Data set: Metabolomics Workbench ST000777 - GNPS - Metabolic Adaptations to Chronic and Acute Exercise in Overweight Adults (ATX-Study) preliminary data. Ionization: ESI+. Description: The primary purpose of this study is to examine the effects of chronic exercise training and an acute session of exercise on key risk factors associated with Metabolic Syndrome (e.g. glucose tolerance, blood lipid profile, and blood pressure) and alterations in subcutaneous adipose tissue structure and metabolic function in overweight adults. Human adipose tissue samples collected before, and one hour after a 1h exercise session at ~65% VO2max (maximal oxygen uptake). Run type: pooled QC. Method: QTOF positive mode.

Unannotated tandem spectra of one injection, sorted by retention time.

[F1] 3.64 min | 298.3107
73.0306 0.06
87.0449 0.06
88.1139 0.03
102.1291 0.06
127.0883 0.03
152.9258 0.02
154.0903 0.03
191.0892 0.03
197.0831 0.02
197.1206 0.03
211.1495 0.03
239.1414 0.04
263.1114 0.13
263.2450 0.04
281.1250 0.11
281.1602 0.08
281.2484 0.02
298.3104 1.00

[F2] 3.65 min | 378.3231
81.0724 0.03
88.1133 0.02
98.9744 0.03
123.1171 0.11
149.0216 0.03
150.0256 0.03
214.9538 0.02
255.9765 0.03
256.9607 0.30
257.9664 0.25
279.0949 0.12
295.1759 0.05
297.0080 0.03
319.2421 0.02
341.7760 0.06
343.3081 0.02
361.3088 0.05
378.3207 1.00

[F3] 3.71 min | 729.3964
59.0634 0.05
338.9705 0.03
413.2618 0.05
500.7909 0.01
573.2446 0.02
616.1719 0.09
651.2128 0.02
669.0829 0.06
669.1034 0.03
669.2411 0.15
669.2769 0.06
685.2214 0.02
712.3626 0.25
723.4381 0.03
729.3896 1.00

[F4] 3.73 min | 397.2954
59.0658 0.27
88.1171 0.67
173.0473 0.16
276.9292 0.39
285.1660 1.00
323.2027 0.21
336.9671 0.65

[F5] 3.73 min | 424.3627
89.0603 0.04
100.1160 0.02
239.1514 0.46
364.1345 0.18
407.3317 0.35
424.3610 1.00

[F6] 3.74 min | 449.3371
59.0628 0.44
60.0390 0.01
449.3359 1.00

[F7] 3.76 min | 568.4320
88.1136 0.19
508.2240 0.07
568.4337 1.00

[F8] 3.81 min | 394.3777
59.0641 0.25
59.0710 0.18
88.1129 0.04
100.1145 0.09
122.0311 0.07
149.0207 0.23
149.0321 0.15
150.0278 0.36
151.0309 1.00
167.0404 0.04
168.0321 0.26
240.1713 0.19
271.9692 0.15
294.1885 0.21
377.2551 0.55
377.3215 0.18
394.3784 0.22

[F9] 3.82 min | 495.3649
59.0617 0.02
123.0513 0.04
301.1394 0.01
375.2845 0.02
413.2665 1.00

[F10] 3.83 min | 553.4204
59.0669 0.21
493.2663 0.08
553.4277 1.00

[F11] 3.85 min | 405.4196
59.0629 0.01
69.0471 0.01
98.9762 0.01
121.0273 0.01
123.1124 0.01
149.0231 0.04
237.2305 0.03
239.1419 0.02
241.0194 0.01
305.2026 0.01
322.1949 0.01
322.2144 0.01
345.1438 0.01
405.4202 1.00

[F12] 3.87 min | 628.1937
73.0494 0.03
190.9978 0.03
207.0316 0.07
223.0627 0.21
238.1564 0.03
241.0746 0.06
266.9992 0.20
281.0538 0.19
297.0798 0.04
341.0136 0.18
355.0714 0.87
371.1025 1.00
389.1092 0.07
429.0893 0.11
445.1209 0.37
593.1509 0.06
611.1533 0.03
628.1939 0.68
